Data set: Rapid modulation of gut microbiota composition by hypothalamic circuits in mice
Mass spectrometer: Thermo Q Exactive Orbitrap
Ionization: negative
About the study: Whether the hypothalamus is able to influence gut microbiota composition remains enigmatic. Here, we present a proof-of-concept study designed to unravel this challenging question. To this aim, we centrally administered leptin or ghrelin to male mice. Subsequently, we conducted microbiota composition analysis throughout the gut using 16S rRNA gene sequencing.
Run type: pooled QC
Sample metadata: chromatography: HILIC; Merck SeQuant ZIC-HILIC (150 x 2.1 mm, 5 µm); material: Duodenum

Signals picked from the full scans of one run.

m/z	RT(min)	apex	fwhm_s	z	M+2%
166.8341	27.89	1.8e5	267	-	-
157.9773	27.89	1.6e5	244	-	-
347.8611	27.89	9.8e4	147	-	-
130.9312	27.89	9.5e4	196	-	-
291.8991	27.89	9.4e4	109	-	-
305.8761	27.89	8.8e4	138	-	-
278.8571	27.89	6.3e4	87	-	-
320.8419	27.89	6.0e4	80	-	-
182.8977	27.89	5.2e4	106	-	-
119.9500	27.89	5.2e4	38	-	-
136.0528	27.89	3.7e4	54	-	-
450.2860	27.89	3.6e4	61	-	-
91.0278	27.94	3.0e5	16	-	-
289.9020	27.94	2.5e5	176	-	-
262.8830	27.94	1.5e5	163	-	-
210.9321	27.94	9.0e4	99	-	-
159.8463	27.94	8.0e4	112	-	-
313.0985	27.94	6.0e4	86	-	-
144.0466	27.94	4.2e4	160	-	-
262.9373	27.94	3.9e4	154	-	-
173.0576	27.94	3.6e4	51	-	-
84.9436	27.94	3.3e4	26	-	-
163.9300	27.94	3.2e4	29	-	-
68.9958	28.00	7.4e5	32	-	-
182.9821	28.00	2.8e5	58	-	-
216.8815	28.00	1.2e5	87	-	-
235.8645	28.00	7.1e4	141	-	-
246.9272	28.00	4.9e4	125	-	-
185.0574	28.00	4.2e4	39	-	-
202.9298	28.00	4.1e4	135	-	-
248.9219	28.05	7.1e5	183	-	-
365.8320	28.05	5.6e4	48	-	-
132.0679	28.05	4.2e4	71	-	-
327.2331	28.05	4.1e4	74	-	-
180.0678	28.05	3.2e4	32	-	-
322.8390	28.11	6.7e4	160	-	-
159.0786	28.11	4.8e4	109	-	-
213.9115	28.11	3.8e4	55	-	-
209.9349	28.11	3.7e4	32	-	-
170.0549	28.11	3.5e4	38	-	-
134.0508	28.11	3.2e4	39	-	-
239.8590	28.11	2.6e4	48	-	-
205.8403	28.16	6.2e4	173	-	-
154.9294	28.16	5.9e4	125	-	-
159.0324	28.16	2.4e4	32	-	-
185.0935	28.16	2.3e4	19	-	-
182.9829	28.21	2.8e5	26	-	-
91.0140	28.21	9.3e4	61	-	-
61.9862	28.21	7.8e4	42	-	-
86.0001	28.27	8.2e5	87	-	-
348.8690	28.27	3.5e4	23	-	-
325.2389	28.27	3.1e4	29	-	-
249.9426	28.27	2.8e4	23	-	-
91.0277	28.32	2.7e5	29	-	-
256.8219	28.32	7.2e4	71	-	-
92.0107	28.32	6.8e4	29	-	-
236.9535	28.32	3.3e4	23	-	-
68.9958	28.37	7.0e5	13	-	-
146.9611	28.37	8.5e4	48	-	-
94.0121	28.37	4.3e4	93	-	-
148.9812	28.37	3.5e4	26	-	-
304.2361	28.37	3.1e4	26	-	-
169.0882	28.37	3.0e4	45	-	-
255.0294	28.37	2.8e4	38	-	-
192.0345	28.43	5.0e4	96	-	-
173.0829	28.43	3.0e4	45	-	-
222.9030	28.43	2.2e4	22	-	-
199.8057	28.48	1.9e5	144	-	-
182.9962	28.48	1.8e5	90	-	-
403.3068	28.48	4.8e4	115	-	-
307.8731	28.48	4.6e4	74	-	-
86.0001	28.53	9.1e5	13	-	-
197.8086	28.53	3.6e5	183	-	-
91.0281	28.53	2.4e5	16	-	-
332.8951	28.53	1.6e5	170	-	-
132.0314	28.53	6.6e4	112	-	-
91.0151	28.53	6.5e4	45	-	-
186.8926	28.53	4.5e4	90	-	-
222.8963	28.53	4.1e4	209	-	-
172.9423	28.53	3.9e4	74	-	-
123.0628	28.53	2.8e4	80	-	-
154.0004	28.53	2.3e4	19	-	-
68.9958	28.59	7.8e5	38	-	-
90.9805	28.59	2.3e5	23	-	-
247.9174	28.59	1.7e5	183	-	-
90.9882	28.59	4.9e4	48	-	-
144.9786	28.59	2.7e4	26	-	-
293.8227	28.59	2.6e4	23	-	-
125.0257	28.59	2.6e4	45	-	-
61.9752	28.59	2.4e4	32	-	-
146.9194	28.59	2.3e4	100	-	-
182.9980	28.64	2.6e5	167	-	-
183.0053	28.64	8.9e4	83	-	-
187.9425	28.64	8.1e4	183	-	-
182.9225	28.64	5.5e4	173	-	-
201.8026	28.64	4.9e4	170	-	-
348.8693	28.64	4.1e4	22	-	-
154.9998	28.64	3.7e4	96	-	-
266.9248	28.64	3.6e4	39	-	-
295.2280	28.64	3.1e4	51	-	-
237.9504	28.64	2.5e4	35	-	-
90.9826	28.70	1.3e5	10	-	-
146.9622	28.70	7.1e4	39	-	-
112.9910	28.70	6.4e4	13	-	-
183.0559	28.70	5.6e4	77	-	-
124.0416	28.70	3.8e4	122	-	-
161.9147	28.70	2.6e4	45	-	-
126.9372	28.75	8.5e5	855	-	-
101.0255	28.75	3.8e4	178	-	-
293.1766	28.75	2.7e4	71	-	-
61.9865	28.80	9.0e4	71	-	-
137.0004	28.80	4.4e4	141	-	-
467.3015	28.80	3.8e4	112	-	-
162.0572	28.80	3.4e4	99	-	-
336.8157	28.80	3.3e4	61	-	-
219.0149	28.80	2.8e4	13	-	-
123.9900	28.80	2.8e4	42	-	-
164.8401	28.86	4.8e4	22	-	-
433.8457	28.86	3.0e4	29	-	-
117.9300	28.86	2.8e4	83	-	-
226.1199	28.86	2.6e4	19	-	-
400.2792	28.86	2.6e4	51	-	-
332.9162	28.86	2.4e4	26	-	-
185.8964	28.86	2.3e4	32	-	-
288.9146	28.86	2.1e4	38	-	-
158.9922	28.86	1.8e4	22	-	-
338.8129	28.91	3.3e4	51	-	-
193.8551	28.91	3.1e4	35	-	-
153.8697	28.91	2.7e4	38	-	-
350.1255	28.91	2.6e4	38	-	-
90.9811	28.96	2.4e5	32	-	-
191.0204	28.96	3.9e4	112	-	-
295.8199	28.96	3.9e4	122	-	-
450.2858	28.96	3.7e4	80	-	-
229.0130	29.01	4.8e4	58	-	-
297.1131	29.01	2.8e4	25	-	-
91.0278	29.07	2.4e5	58	-	-
91.0162	29.07	5.5e4	48	-	-
177.9138	29.07	3.8e4	58	-	-
135.0519	29.07	3.0e4	42	-	-
91.0072	29.12	8.2e5	32	-	-
132.9931	29.12	6.5e5	179	-	-
182.9810	29.12	2.7e5	54	-	-
182.9249	29.12	5.0e4	42	-	-
184.8952	29.12	4.5e4	125	-	-
226.0652	29.12	3.5e4	80	-	-
151.0161	29.12	3.2e4	22	-	-
222.9031	29.12	2.8e4	32	-	-
182.9971	29.17	2.8e5	61	-	-
135.0213	29.17	4.2e4	35	-	-
185.0939	29.17	2.2e4	45	-	-
156.0675	29.23	2.7e4	81	-	-
191.1083	29.23	2.5e4	29	-	-
194.9896	29.28	2.9e4	19	-	-
90.9812	29.33	2.1e5	42	-	-
91.0267	29.33	1.2e5	16	-	-
91.9910	29.33	4.6e4	22	-	-
253.8353	29.33	2.6e4	77	-	-
247.9888	29.33	2.5e4	32	-	-
279.9602	29.33	2.0e4	26	-	-
83.0256	29.39	3.1e5	119	-	-
119.9500	29.39	5.1e4	93	-	-
255.0291	29.39	3.4e4	32	-	-
173.0941	29.39	2.5e4	19	-	-
164.9951	29.39	2.3e4	29	-	-
68.9956	29.44	6.8e5	13	-	-
90.9824	29.44	1.3e5	16	-	-
62.9853	29.44	6.9e4	148	-	-
62.0016	29.44	2.7e4	58	-	-
180.9245	29.44	1.9e4	42	-	-
160.9163	29.44	1.6e4	29	-	-
71.0139	29.49	2.6e5	228	-	-
213.9114	29.49	2.7e4	32	-	-
73.0297	29.49	2.5e4	26	-	-
349.8577	29.49	2.0e4	19	-	-
137.9191	29.55	1.5e5	90	-	-
514.2832	29.55	3.3e4	87	-	-
91.0217	29.55	3.1e4	77	-	-
236.0053	29.55	2.6e4	51	-	-
293.8228	29.55	2.0e4	22	-	-
132.9852	29.55	1.6e4	26	-	-
182.9821	29.60	4.1e5	68	-	-
181.9006	29.60	4.8e4	203	-	-
161.0114	29.60	3.9e4	87	-	-
229.0895	29.60	3.2e4	26	-	-
99.0095	29.60	2.8e4	55	-	-
177.0424	29.60	2.8e4	39	-	-
101.9819	29.66	3.4e4	16	-	-
403.3066	29.66	2.6e4	39	-	-
325.2386	29.66	2.3e4	23	-	-
92.9287	29.71	6.5e5	125	-	-
91.0233	29.71	3.2e4	55	-	-
339.9273	29.71	2.2e4	48	-	-
154.9199	29.71	2.2e4	32	-	-
157.0518	29.76	2.3e4	45	-	-
229.0131	29.82	6.0e4	26	-	-
169.0631	29.82	1.8e4	33	-	-
124.0416	29.87	3.6e4	97	-	-
167.0473	29.87	2.5e4	75	-	-
184.9853	29.87	2.1e4	42	-	-
